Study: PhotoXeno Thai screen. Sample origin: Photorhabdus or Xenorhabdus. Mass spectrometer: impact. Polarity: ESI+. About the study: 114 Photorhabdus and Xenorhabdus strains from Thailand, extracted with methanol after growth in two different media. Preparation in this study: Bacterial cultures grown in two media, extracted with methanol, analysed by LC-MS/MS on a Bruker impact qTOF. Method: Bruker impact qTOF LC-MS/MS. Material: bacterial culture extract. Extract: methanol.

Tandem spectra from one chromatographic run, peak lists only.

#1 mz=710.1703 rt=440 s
133.0852; 1.00
177.1120; 0.67
124.0798; 0.45
221.1391; 0.44
102.0665; 0.36
155.0998; 0.34
168.1079; 0.25
188.1031; 0.24
265.1644; 0.22
117.0902; 0.21
243.1510; 0.21
199.1265; 0.20
190.1206; 0.20
146.0926; 0.19
144.0750; 0.17
166.0909; 0.17
212.1336; 0.10
309.1904; 0.10
287.1748; 0.09
210.1146; 0.08
323.8673; 0.08
279.8203; 0.08
235.7927; 0.07
161.1167; 0.07
175.0981; 0.07
529.2485; 0.06
329.2056; 0.06
115.0746; 0.05

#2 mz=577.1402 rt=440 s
133.0852; 1.00
177.1125; 0.76
124.0798; 0.62
102.0663; 0.52
155.0983; 0.45
146.0933; 0.42
221.1388; 0.39
199.1255; 0.24
168.1073; 0.20
243.1516; 0.19
265.1650; 0.13
188.1026; 0.12
166.0902; 0.12
190.1198; 0.12
111.0718; 0.11
144.0767; 0.09
117.0899; 0.08
309.1910; 0.07
232.1297; 0.07
131.0697; 0.06
178.1159; 0.06
134.0883; 0.06
210.1177; 0.05
212.1327; 0.05
232.0170; 0.04
324.1588; 0.04
219.1221; 0.04
175.0964; 0.03

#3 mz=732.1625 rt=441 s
133.0853; 1.00
177.1123; 0.85
124.0797; 0.47
155.0983; 0.41
221.1387; 0.40
146.0927; 0.31
102.0663; 0.30
243.1509; 0.27
166.0900; 0.22
265.1646; 0.22
553.2144; 0.21
199.1261; 0.20
309.1906; 0.18
144.0758; 0.17
190.1195; 0.17
168.1075; 0.17
732.1635; 0.16
210.1169; 0.14
232.1296; 0.14
134.0893; 0.12
157.0648; 0.12
554.2209; 0.11
254.1419; 0.10
117.0905; 0.09
444.1634; 0.09
353.2191; 0.08
188.1026; 0.08
377.1380; 0.08

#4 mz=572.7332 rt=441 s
133.0854; 1.00
124.0799; 0.61
177.1122; 0.61
102.0664; 0.48
146.0931; 0.37
155.0986; 0.37
339.1203; 0.30
199.1249; 0.23
221.1386; 0.23
168.1067; 0.19
144.0756; 0.14
166.0907; 0.14
157.0650; 0.14
265.1642; 0.13
188.1039; 0.12
243.1514; 0.11
340.1233; 0.09
232.1286; 0.09
255.1570; 0.08
190.1201; 0.07
210.1162; 0.07
117.0897; 0.07
131.0702; 0.06
309.1883; 0.06
175.0969; 0.06
254.1420; 0.05
111.0719; 0.05
212.1338; 0.05

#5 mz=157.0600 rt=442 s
128.0613; 1.00
155.0599; 0.19
127.0533; 0.17
129.0675; 0.16
115.0534; 0.08
102.0451; 0.07
126.0457; 0.04
117.0689; 0.03
145.0644; 0.02

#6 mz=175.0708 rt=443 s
128.0613; 1.00
129.0682; 0.33
155.0599; 0.19
117.0690; 0.16
115.0534; 0.16
127.0535; 0.13
157.0645; 0.09
130.0723; 0.03
107.0482; 0.02
102.0456; 0.02
145.0641; 0.02

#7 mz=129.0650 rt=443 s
102.0453; 1.00
127.0543; 0.95
129.0670; 0.58
103.0502; 0.24
115.0525; 0.22
126.0452; 0.21
101.0367; 0.12
98.0176; 0.06
116.0624; 0.06
95.0473; 0.04
119.0494; 0.04
114.0391; 0.03
104.0485; 0.03

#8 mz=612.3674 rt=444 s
133.0853; 1.00
177.1123; 0.75
124.0799; 0.51
102.0664; 0.49
146.0930; 0.43
221.1384; 0.40
155.0985; 0.36
199.1255; 0.32
166.0905; 0.19
168.1067; 0.17
188.1036; 0.15
144.0762; 0.14
610.3409; 0.14
243.1512; 0.14
265.1645; 0.13
610.0053; 0.11
190.1193; 0.10
117.0896; 0.10
210.1169; 0.09
232.1298; 0.08
309.1910; 0.08
610.6734; 0.07
212.1335; 0.07
111.0718; 0.06
131.0687; 0.06
134.0881; 0.05
175.0953; 0.05
297.1516; 0.05

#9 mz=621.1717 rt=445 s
133.0852; 1.00
177.1125; 0.83
124.0799; 0.54
102.0664; 0.50
146.0934; 0.45
155.0986; 0.40
221.1386; 0.38
199.1248; 0.29
265.1651; 0.24
168.1073; 0.20
243.1507; 0.19
210.1166; 0.18
166.0905; 0.18
144.0766; 0.14
188.1033; 0.14
190.1205; 0.12
444.0749; 0.12
117.0902; 0.11
309.1895; 0.09
232.1296; 0.09
175.0963; 0.08
390.1552; 0.07
462.0823; 0.07
178.1158; 0.06
412.1367; 0.06
134.0889; 0.06
212.1340; 0.05
131.0703; 0.05

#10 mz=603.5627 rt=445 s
133.0852; 1.00
409.1287; 0.77
177.1124; 0.65
124.0798; 0.48
102.0666; 0.40
155.0987; 0.35
146.0934; 0.34
199.1251; 0.26
221.1387; 0.24
144.0763; 0.22
166.0902; 0.22
168.1071; 0.16
188.1031; 0.15
265.1655; 0.15
254.1425; 0.10
243.1523; 0.09
210.1163; 0.09
390.1555; 0.09
190.1203; 0.08
232.1292; 0.07
410.1312; 0.07
117.0908; 0.06
309.1896; 0.06
372.1435; 0.06
212.1335; 0.06
175.0972; 0.05
431.2013; 0.05
211.1454; 0.04

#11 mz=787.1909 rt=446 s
398.2754; 1.00
381.2497; 0.77
399.2793; 0.23
133.0850; 0.23
382.2520; 0.21
177.1130; 0.17
401.1404; 0.12
221.1397; 0.11
166.0899; 0.10
155.0992; 0.09
390.1550; 0.08
102.0661; 0.08
124.0792; 0.06
210.1167; 0.06
402.1437; 0.06
131.0701; 0.06
144.0764; 0.05
232.1309; 0.05
199.1243; 0.05
146.0936; 0.05
265.1654; 0.04
188.0963; 0.04
396.2600; 0.04
412.1354; 0.04
254.1441; 0.03
455.2290; 0.03
383.2536; 0.03
168.1065; 0.03

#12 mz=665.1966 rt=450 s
133.0856; 1.00
177.1125; 0.63
124.0798; 0.47
102.0666; 0.39
146.0935; 0.34
221.1389; 0.28
155.0980; 0.28
166.0900; 0.24
188.1037; 0.20
144.0763; 0.19
199.1252; 0.17
168.1077; 0.17
117.0902; 0.15
243.1513; 0.14
265.1654; 0.13
232.1296; 0.13
355.2694; 0.12
210.1167; 0.12
131.0700; 0.07
190.1213; 0.07
178.1158; 0.07
309.1893; 0.06
287.1758; 0.06
175.0963; 0.05
235.7938; 0.05
212.1328; 0.05
254.1445; 0.05
301.8451; 0.04

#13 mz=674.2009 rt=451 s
133.0854; 1.00
177.1122; 0.72
124.0798; 0.49
146.0933; 0.41
102.0664; 0.37
166.0900; 0.30
221.1385; 0.30
155.0986; 0.30
168.1065; 0.24
144.0766; 0.21
199.1246; 0.21
210.1163; 0.20
265.1647; 0.20
232.1288; 0.19
188.1027; 0.18
254.1419; 0.16
243.1507; 0.15
117.0898; 0.13
131.0692; 0.11
190.1195; 0.10
309.1880; 0.10
355.2698; 0.09
276.1558; 0.08
134.0894; 0.08
212.1337; 0.08
175.0972; 0.06
298.1700; 0.05
287.1967; 0.05

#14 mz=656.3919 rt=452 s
133.0851; 1.00
177.1125; 0.64
124.0798; 0.36
155.0984; 0.31
221.1381; 0.31
102.0663; 0.30
146.0931; 0.29
199.1250; 0.25
166.0892; 0.24
144.0769; 0.19
188.1031; 0.15
265.1638; 0.15
232.1292; 0.14
168.1067; 0.13
117.0903; 0.13
243.1524; 0.11
210.1164; 0.11
190.1209; 0.08
131.0688; 0.08
212.1335; 0.07
287.1950; 0.07
254.1415; 0.06
134.0883; 0.06
355.2697; 0.06
175.0963; 0.05
276.1555; 0.05
172.2061; 0.05
270.1719; 0.04

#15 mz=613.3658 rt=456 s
299.1648; 1.00
133.0853; 0.70
124.0798; 0.51
177.1123; 0.49
146.0932; 0.43
102.0662; 0.39
155.0988; 0.25
168.1069; 0.20
199.1251; 0.20
221.1378; 0.19
300.1693; 0.15
166.0902; 0.13
144.0760; 0.11
265.1647; 0.10
188.1029; 0.09
243.1515; 0.08
117.0909; 0.07
210.1165; 0.06
190.1196; 0.06
131.0697; 0.06
232.1298; 0.06
212.1325; 0.05
134.0885; 0.05
309.1910; 0.05
301.1654; 0.04
254.1430; 0.04
287.1762; 0.03
611.2761; 0.03

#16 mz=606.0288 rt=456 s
133.0854; 1.00
177.1124; 0.62
124.0800; 0.62
146.0933; 0.48
102.0666; 0.46
155.0984; 0.33
221.1389; 0.31
168.1067; 0.26
199.1254; 0.21
166.0898; 0.15
265.1650; 0.14
117.0897; 0.12
190.1194; 0.12
144.0765; 0.12
331.1013; 0.12
243.1510; 0.12
188.1028; 0.11
210.1156; 0.07
277.1838; 0.07
131.0699; 0.06
232.1300; 0.06
111.0715; 0.06
134.0897; 0.06
309.1902; 0.06
349.1129; 0.05
212.1320; 0.05
178.1167; 0.05
254.1435; 0.05

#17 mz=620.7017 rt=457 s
133.0854; 1.00
124.0798; 0.63
177.1123; 0.62
102.0665; 0.47
146.0931; 0.47
155.0984; 0.31
221.1381; 0.31
199.1255; 0.25
168.1069; 0.18
265.1651; 0.16
188.1030; 0.15
190.1196; 0.14
166.0899; 0.14
144.0764; 0.14
243.1516; 0.14
117.0903; 0.11
210.1161; 0.11
232.1297; 0.10
131.0692; 0.07
254.1433; 0.07
309.1894; 0.06
212.1324; 0.06
111.0716; 0.05
299.1660; 0.04
178.1163; 0.04
276.1566; 0.04
193.1113; 0.04
113.0593; 0.03

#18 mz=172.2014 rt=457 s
128.0616; 1.00
117.0692; 0.53
115.0536; 0.34
155.0595; 0.30
129.0698; 0.23
127.0533; 0.21
102.0444; 0.11
131.0829; 0.11
128.1085; 0.08
131.0575; 0.07
107.0490; 0.06
139.0318; 0.06
126.0458; 0.06
144.0603; 0.06
168.0374; 0.06
103.0489; 0.06
129.0461; 0.06
130.0054; 0.05
100.9334; 0.05
121.0735; 0.05
157.0630; 0.05
98.0027; 0.05
98.0454; 0.05
112.0765; 0.05
115.0270; 0.05
120.0223; 0.04
141.0303; 0.04
95.0586; 0.04

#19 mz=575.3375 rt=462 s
133.0854; 1.00
102.0665; 0.78
124.0798; 0.61
177.1119; 0.31
146.0928; 0.30
155.0993; 0.17
144.0763; 0.16
166.0898; 0.12
168.1064; 0.07
117.0907; 0.06
221.1367; 0.06
111.0714; 0.06
131.0691; 0.06
190.1208; 0.05
188.1022; 0.05
299.1647; 0.05
134.0892; 0.05
199.1257; 0.04
265.1652; 0.03
210.1195; 0.03
300.1686; 0.03
113.0577; 0.03
512.7375; 0.02
115.0744; 0.02
212.1324; 0.02

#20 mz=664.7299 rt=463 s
351.0838; 1.00
133.0852; 0.36
124.0800; 0.21
177.1122; 0.20
352.0882; 0.18
102.0665; 0.15
155.0990; 0.12
146.0930; 0.11
353.2055; 0.10
221.1393; 0.09
168.1069; 0.09
337.0677; 0.09
188.1031; 0.09
199.1256; 0.08
166.0902; 0.07
144.0763; 0.07
265.1644; 0.06
661.6190; 0.06
210.1168; 0.06
190.1203; 0.05
131.0694; 0.05
243.1507; 0.04
117.0905; 0.04
661.3724; 0.04
353.0889; 0.04
254.1404; 0.03
232.1302; 0.03
175.0963; 0.03

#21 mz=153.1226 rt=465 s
128.0611; 1.00
103.0525; 0.84
113.9618; 0.32
128.0760; 0.29
129.0686; 0.24
123.0056; 0.20
104.0552; 0.19
113.1048; 0.13
133.0637; 0.13
117.0694; 0.12
109.0666; 0.12
113.0690; 0.12
102.9483; 0.11
105.9581; 0.11
107.0896; 0.11
110.0354; 0.11
135.1072; 0.11
115.0545; 0.10
117.9157; 0.09
134.9757; 0.09
143.9788; 0.09
104.9096; 0.08
127.0602; 0.08
130.9360; 0.08
95.0489; 0.08
95.0843; 0.07
97.0691; 0.07
126.0468; 0.06

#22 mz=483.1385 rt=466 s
308.0652; 1.00
483.1397; 0.17
309.0692; 0.17
102.0662; 0.12
133.0851; 0.09
124.0803; 0.08
307.0559; 0.07
326.0751; 0.06
199.0741; 0.04
146.0931; 0.02
155.1005; 0.02
177.1124; 0.02
297.2404; 0.02

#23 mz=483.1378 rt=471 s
308.0656; 1.00
102.0655; 0.21
133.0856; 0.21
124.0802; 0.14
483.1411; 0.12
309.0677; 0.12
177.1127; 0.11
297.2432; 0.09
146.0931; 0.09
307.0540; 0.05
111.0745; 0.05
98.9829; 0.04
113.0587; 0.03
198.0655; 0.03
344.2505; 0.03
193.1120; 0.03
326.0735; 0.03
136.9718; 0.03
199.0719; 0.03
287.0246; 0.02
280.1720; 0.02
318.1763; 0.02
375.1761; 0.02
125.0912; 0.02
308.9742; 0.02
339.1199; 0.02

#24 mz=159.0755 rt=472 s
128.0611; 1.00
115.0532; 0.71
117.0675; 0.34
116.0606; 0.33
144.0800; 0.20
118.0747; 0.17
129.0674; 0.17
143.0731; 0.16
142.0652; 0.15
145.0835; 0.14
145.0650; 0.12
144.0560; 0.12
116.9766; 0.12
106.0189; 0.11
116.0028; 0.11
141.0683; 0.11
102.0441; 0.11
133.0916; 0.10
155.0215; 0.10
159.0757; 0.09
103.0507; 0.07
100.9934; 0.07
113.9618; 0.06
140.1418; 0.06
104.0545; 0.06
113.0367; 0.06
131.0930; 0.06
129.0444; 0.05

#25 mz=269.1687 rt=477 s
197.1343; 1.00
105.0694; 0.72
141.0691; 0.61
253.0495; 0.58
109.1010; 0.43
165.0689; 0.43
117.0691; 0.41
151.0546; 0.37
197.0608; 0.34
269.1724; 0.34
207.1173; 0.31
169.1009; 0.28
95.0843; 0.27
182.0666; 0.27
98.9823; 0.26
123.9844; 0.26
254.1139; 0.26
144.0840; 0.25
128.0594; 0.24
139.0836; 0.24
137.0919; 0.24
152.0677; 0.24
187.0504; 0.22
154.0767; 0.22
105.0329; 0.21
192.0903; 0.21
194.9908; 0.21
131.0473; 0.20

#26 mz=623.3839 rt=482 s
133.0851; 1.00
102.0664; 0.85
124.0797; 0.77
177.1125; 0.44
146.0931; 0.38
144.0763; 0.19
166.0897; 0.19
155.0984; 0.18
117.0903; 0.12
168.1067; 0.11
188.1035; 0.11
221.1390; 0.09
134.0884; 0.08
111.0716; 0.06
210.1150; 0.06
232.1277; 0.06
113.0582; 0.06
131.0704; 0.05
115.0741; 0.05
190.1210; 0.05
623.3865; 0.05
323.0515; 0.04
99.0797; 0.04
149.0857; 0.04
193.1113; 0.03
178.1157; 0.03
159.1011; 0.03
199.1258; 0.03

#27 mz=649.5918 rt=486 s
133.0853; 1.00
102.0665; 0.71
124.0800; 0.67
177.1123; 0.47
146.0933; 0.35
144.0767; 0.24
155.0989; 0.20
117.0899; 0.19
166.0901; 0.15
168.1068; 0.14
188.1035; 0.11
221.1382; 0.10
131.0697; 0.09
113.0587; 0.07
210.1163; 0.07
134.0881; 0.06
199.1252; 0.06
190.1208; 0.06
115.0736; 0.05
178.1164; 0.04
254.1430; 0.04
111.0721; 0.04
175.0978; 0.04
232.1298; 0.04
367.0789; 0.04
103.0706; 0.03
265.1652; 0.03
193.1128; 0.03

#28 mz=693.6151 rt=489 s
133.0852; 1.00
124.0797; 0.51
102.0666; 0.46
146.0931; 0.35
177.1118; 0.31
155.0984; 0.19
117.0900; 0.17
221.1370; 0.12
131.0708; 0.11
166.0902; 0.10
168.1072; 0.10
199.1242; 0.09
367.0776; 0.09
144.0768; 0.09
99.0787; 0.06
115.0729; 0.06
672.6319; 0.06
644.1899; 0.05
265.1637; 0.05
159.1006; 0.04
661.3779; 0.04
666.5385; 0.04
232.1313; 0.04
277.0963; 0.04
134.0878; 0.04
188.1038; 0.04
672.1327; 0.04
622.7173; 0.03

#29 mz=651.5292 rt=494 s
133.0854; 1.00
177.1123; 0.70
124.0798; 0.53
146.0933; 0.44
102.0666; 0.42
221.1380; 0.28
168.1070; 0.25
155.0985; 0.24
199.1248; 0.24
117.0904; 0.21
166.0896; 0.20
325.1812; 0.19
144.0769; 0.16
190.1207; 0.15
265.1643; 0.14
243.1513; 0.14
188.1033; 0.12
210.1168; 0.11
99.0795; 0.07
131.0698; 0.07
309.1892; 0.06
353.0621; 0.06
212.1344; 0.06
232.1299; 0.06
265.1456; 0.05
254.1416; 0.05
175.0965; 0.05
134.0880; 0.05

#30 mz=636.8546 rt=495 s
133.0854; 1.00
177.1120; 0.62
124.0797; 0.59
102.0663; 0.46
146.0932; 0.42
155.0985; 0.31
221.1388; 0.27
199.1251; 0.24
168.1072; 0.22
166.0902; 0.18
188.1028; 0.17
117.0901; 0.17
144.0761; 0.16
210.1162; 0.16
265.1641; 0.15
190.1200; 0.14
353.0631; 0.12
99.0795; 0.12
232.1298; 0.10
131.0694; 0.09
243.1516; 0.09
254.1418; 0.08
178.1147; 0.07
309.0359; 0.07
325.1827; 0.06
212.1329; 0.06
276.1554; 0.06
134.0880; 0.05

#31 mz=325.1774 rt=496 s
325.1812; 1.00
120.0795; 0.42
117.0692; 0.21
166.0870; 0.10
310.1580; 0.05
261.1841; 0.03
103.0535; 0.03
149.0598; 0.03
115.0546; 0.02
121.0816; 0.02
118.0727; 0.02
131.0835; 0.02
107.0490; 0.01
152.9450; 0.01
298.0465; 0.01
262.1875; 0.01
170.9566; 0.01
119.0758; 0.01
129.0665; 0.01
167.0935; 0.01

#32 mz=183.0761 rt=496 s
128.0615; 1.00
115.0535; 0.63
153.0695; 0.63
165.0697; 0.62
155.0847; 0.61
129.0685; 0.40
155.0601; 0.32
127.0536; 0.28
152.0613; 0.26
154.0766; 0.24
157.0644; 0.14
181.0646; 0.12
156.0884; 0.08
141.0686; 0.08
164.0622; 0.07
139.0540; 0.07
166.0737; 0.07
116.0582; 0.07
130.0725; 0.06
145.0633; 0.05
168.0572; 0.05
156.0622; 0.05
103.0527; 0.04
126.0464; 0.03
140.0593; 0.03
102.0449; 0.03
105.0440; 0.03
151.0549; 0.02

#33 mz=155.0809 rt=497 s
128.0611; 1.00
153.0690; 0.70
155.0848; 0.56
115.0532; 0.47
127.0539; 0.42
152.0615; 0.40
129.0683; 0.29
105.0441; 0.09
126.0451; 0.09
151.0531; 0.06
103.0520; 0.05
145.0645; 0.05
130.0717; 0.05
129.0438; 0.05
102.0458; 0.05
116.0570; 0.04
95.0481; 0.04
116.9741; 0.03
141.0701; 0.02

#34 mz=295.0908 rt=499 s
155.0860; 1.00
129.0678; 0.33
181.0643; 0.29
109.0991; 0.24
143.0846; 0.21
103.0524; 0.20
117.0685; 0.20
183.0814; 0.20
193.1006; 0.18
239.0730; 0.18
157.0649; 0.17
236.0692; 0.17
137.0687; 0.17
210.0783; 0.17
167.0159; 0.16
105.0671; 0.15
154.0784; 0.15
114.0359; 0.14
130.0712; 0.14
156.0892; 0.14
167.0698; 0.14
280.0968; 0.14
165.0732; 0.14
180.0688; 0.14
238.1213; 0.14
117.0117; 0.13
148.0267; 0.13
197.0628; 0.13

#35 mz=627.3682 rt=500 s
133.0853; 1.00
102.0664; 0.81
124.0799; 0.61
177.1122; 0.44
144.0761; 0.29
146.0933; 0.29
166.0896; 0.24
325.1809; 0.24
155.0864; 0.23
183.0802; 0.18
188.1029; 0.15
117.0905; 0.13
168.1070; 0.11
221.1382; 0.10
210.1158; 0.09
134.0895; 0.07
99.0795; 0.07
113.0591; 0.07
131.0696; 0.06
178.1114; 0.06
339.0475; 0.06
115.0740; 0.05
190.1189; 0.05
111.0716; 0.05
232.1285; 0.05
326.1862; 0.04
254.1426; 0.04
175.0978; 0.04

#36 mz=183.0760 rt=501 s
115.0534; 1.00
165.0701; 0.99
128.0613; 0.85
153.0693; 0.84
155.0851; 0.84
129.0687; 0.45
154.0762; 0.38
152.0618; 0.37
155.0602; 0.34
127.0533; 0.31
141.0692; 0.17
181.0652; 0.16
156.0885; 0.14
166.0737; 0.13
164.0622; 0.10
139.0541; 0.10
116.0582; 0.09
157.0648; 0.06
145.0642; 0.06
105.0433; 0.06
140.0603; 0.05
156.0633; 0.05
163.0537; 0.04
151.0545; 0.04
168.0564; 0.04
130.0725; 0.03
126.0456; 0.03
102.0448; 0.03

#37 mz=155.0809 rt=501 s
128.0614; 1.00
153.0692; 0.79
115.0534; 0.68
152.0616; 0.55
155.0847; 0.54
127.0533; 0.44
129.0688; 0.38
126.0457; 0.14
116.0584; 0.08
105.0442; 0.07
151.0535; 0.07
102.0443; 0.06
129.0436; 0.06
145.0644; 0.05
130.0719; 0.05
142.0766; 0.03
101.0385; 0.03
141.0686; 0.03
139.0541; 0.02
150.0462; 0.02
103.0518; 0.02

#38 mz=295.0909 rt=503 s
280.0983; 1.00
267.0878; 0.79
155.0844; 0.68
254.0818; 0.63
238.0654; 0.42
213.0351; 0.36
131.0848; 0.34
262.0862; 0.34
264.0617; 0.32
132.9742; 0.31
252.0645; 0.31
268.0919; 0.31
150.9830; 0.30
105.0690; 0.29
153.0704; 0.28
281.1005; 0.27
95.0840; 0.27
239.0644; 0.25
181.0618; 0.24
190.0314; 0.23
119.9941; 0.23
255.0662; 0.22
117.0709; 0.21
161.9803; 0.21
248.0889; 0.20
206.0982; 0.19
109.1017; 0.17
131.0519; 0.17

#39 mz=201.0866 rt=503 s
155.0849; 1.00
115.0534; 0.88
128.0613; 0.71
153.0694; 0.53
129.0687; 0.48
117.0690; 0.38
154.0765; 0.26
155.0599; 0.25
165.0700; 0.23
143.0849; 0.22
141.0693; 0.18
127.0537; 0.16
156.0885; 0.14
116.0598; 0.13
152.0616; 0.12
183.0805; 0.12
130.0725; 0.05
105.0436; 0.05
133.0645; 0.05
118.0727; 0.04
166.0735; 0.04
145.0644; 0.03
142.0751; 0.03
156.0631; 0.03
144.0884; 0.03
103.0535; 0.03
95.0478; 0.02

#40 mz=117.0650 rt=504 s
115.0529; 1.00
117.0683; 0.86
114.0911; 0.10
101.9976; 0.09
104.9937; 0.08

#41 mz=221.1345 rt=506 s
181.1012; 1.00
141.0691; 0.77
155.0849; 0.74
191.0868; 0.39
167.0866; 0.38
153.0680; 0.36
166.0755; 0.35
165.0703; 0.28
154.0763; 0.26
129.0719; 0.23
128.0624; 0.21
152.0602; 0.21
168.0945; 0.20
115.0519; 0.18
144.0871; 0.18
134.9586; 0.18
195.1169; 0.16
192.9803; 0.16
117.0570; 0.15
117.0698; 0.14
156.0878; 0.12
195.0460; 0.12
206.0281; 0.12
95.0855; 0.11
201.0178; 0.11
121.0512; 0.10
149.0205; 0.10
167.0166; 0.10

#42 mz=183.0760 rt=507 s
155.0851; 1.00
165.0702; 0.95
115.0534; 0.93
153.0693; 0.92
128.0612; 0.65
129.0683; 0.59
154.0767; 0.44
155.0597; 0.42
152.0616; 0.38
127.0532; 0.32
181.0651; 0.19
166.0738; 0.16
141.0695; 0.16
105.0439; 0.12
164.0612; 0.11
116.0584; 0.10
139.0535; 0.10
156.0881; 0.09
168.0569; 0.09
126.0446; 0.06
163.0553; 0.06
140.0610; 0.06
130.0741; 0.06
95.0488; 0.04
155.1078; 0.04
97.9658; 0.04
117.0697; 0.03
102.0440; 0.03

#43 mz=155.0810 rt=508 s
128.0615; 1.00
115.0530; 0.84
153.0696; 0.79
152.0618; 0.55
127.0542; 0.40
129.0694; 0.39
130.0717; 0.17
126.0458; 0.17
116.0591; 0.13
145.0650; 0.11
103.0527; 0.09
102.0458; 0.07
151.0520; 0.07
101.0384; 0.06
128.0840; 0.06
140.1422; 0.05
141.0690; 0.05
95.0467; 0.04
99.0600; 0.04
106.0429; 0.04
140.0566; 0.04
142.0953; 0.04
150.0439; 0.04
129.0430; 0.04
139.0766; 0.03
104.0554; 0.03
105.0440; 0.03
135.9213; 0.03

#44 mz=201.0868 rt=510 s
115.0537; 1.00
155.0854; 0.76
129.0691; 0.74
128.0610; 0.65
153.0691; 0.47
143.0852; 0.29
154.0755; 0.28
155.0592; 0.25
141.0699; 0.24
152.0617; 0.23
117.0689; 0.20
165.0712; 0.19
116.0599; 0.17
127.0523; 0.15
183.0797; 0.15
130.0723; 0.10
98.0588; 0.10
105.0437; 0.08
118.0717; 0.07
133.0665; 0.07
145.0660; 0.06
105.0700; 0.06
142.0760; 0.06
156.0885; 0.06
167.0851; 0.05
103.0541; 0.05
124.1110; 0.05
100.0737; 0.05

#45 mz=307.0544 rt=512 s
209.1183; 1.00
135.0908; 0.88
118.0642; 0.86
105.0695; 0.71
136.9744; 0.62
95.0838; 0.34
136.0944; 0.33
199.1821; 0.30
154.9841; 0.29
134.9559; 0.27
237.1113; 0.23
153.0538; 0.22
285.1335; 0.22
305.1264; 0.21
162.9843; 0.19
106.0650; 0.19
108.0793; 0.18
227.1755; 0.18
254.1168; 0.18
128.0588; 0.17
150.9491; 0.17
262.2163; 0.16
103.0499; 0.16
127.0112; 0.16
147.0808; 0.16
117.0594; 0.14
111.1130; 0.14
123.1156; 0.14

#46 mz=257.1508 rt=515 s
254.0817; 1.00
226.0861; 0.31
255.0845; 0.22
117.0689; 0.19
128.0616; 0.09
157.0647; 0.09
111.0432; 0.08
115.0535; 0.07
129.0686; 0.07
257.1527; 0.07
227.0900; 0.05
121.0280; 0.05
198.0913; 0.04
152.0615; 0.04
185.0591; 0.03
182.0605; 0.03
153.0681; 0.02
131.0851; 0.02

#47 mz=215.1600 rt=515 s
95.0843; 1.00
114.0910; 0.71
191.0856; 0.71
211.1440; 0.54
137.1308; 0.53
98.0564; 0.52
114.0371; 0.51
139.0695; 0.49
183.0441; 0.44
138.1247; 0.42
112.0467; 0.37
101.0277; 0.35
127.9697; 0.34
120.0014; 0.31
157.9972; 0.31
126.0034; 0.30
102.0308; 0.29
112.0171; 0.29
130.0678; 0.29
127.0560; 0.29
97.9640; 0.28
105.0314; 0.28
109.1008; 0.27
155.8998; 0.27
178.0746; 0.27
126.1114; 0.26
150.9482; 0.26
100.0695; 0.25

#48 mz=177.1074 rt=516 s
117.0690; 1.00
101.0023; 0.97
115.0535; 0.95
128.0614; 0.83
129.0694; 0.45
135.0906; 0.35
155.0588; 0.33
105.0688; 0.31
112.9695; 0.23
106.9997; 0.22
148.1092; 0.19
96.0858; 0.15
135.9439; 0.15
149.0223; 0.15
106.0660; 0.15
134.9748; 0.15
156.0509; 0.15
144.9603; 0.14
103.0560; 0.13
103.9298; 0.13
123.9762; 0.13
125.0757; 0.13
108.0445; 0.13
111.9827; 0.13
118.0701; 0.13
126.9672; 0.13
164.9870; 0.13
100.0747; 0.12

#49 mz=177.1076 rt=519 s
117.0694; 1.00
101.0009; 0.67
115.0534; 0.58
128.0607; 0.33
102.0312; 0.23
157.0614; 0.22
104.0626; 0.17
151.0854; 0.15
165.0700; 0.15
114.9815; 0.15
129.0701; 0.15
116.0015; 0.14
118.0724; 0.14
131.0822; 0.14
141.0705; 0.14
124.0404; 0.13
129.9300; 0.13
95.0843; 0.12
103.0523; 0.12
128.1056; 0.12
121.0793; 0.11
132.9953; 0.11
158.0723; 0.10
107.0493; 0.10
126.9443; 0.10
144.0804; 0.10
102.0064; 0.09
137.0965; 0.09

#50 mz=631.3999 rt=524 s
327.1960; 1.00
133.0849; 0.65
124.0800; 0.46
102.0664; 0.44
146.0935; 0.24
177.1126; 0.21
328.1995; 0.15
155.0985; 0.10
166.0901; 0.10
117.0902; 0.10
144.0765; 0.09
168.1074; 0.08
99.0788; 0.06
188.1038; 0.06
115.0748; 0.06
329.1910; 0.06
157.1218; 0.05
221.1403; 0.05
113.0584; 0.04
175.0967; 0.03
111.0721; 0.03
131.0712; 0.03
190.1208; 0.03
199.1246; 0.03
134.0888; 0.03
265.1640; 0.03
627.5639; 0.02
210.1179; 0.02

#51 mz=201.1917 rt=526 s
152.0609; 1.00
153.0694; 0.77
181.0651; 0.66
115.0537; 0.51
128.0621; 0.31
199.0745; 0.28
103.0542; 0.22
182.0713; 0.21
154.0782; 0.16
130.0683; 0.15
129.0661; 0.13
165.0701; 0.13
105.0711; 0.13
155.0574; 0.13
169.0645; 0.13
181.0862; 0.12
98.0570; 0.11
106.9893; 0.10
151.0768; 0.10
162.9789; 0.10
164.0582; 0.10
176.0624; 0.10
153.1013; 0.09
198.1382; 0.09
131.0477; 0.09
112.0076; 0.09
189.0765; 0.09
143.0884; 0.08
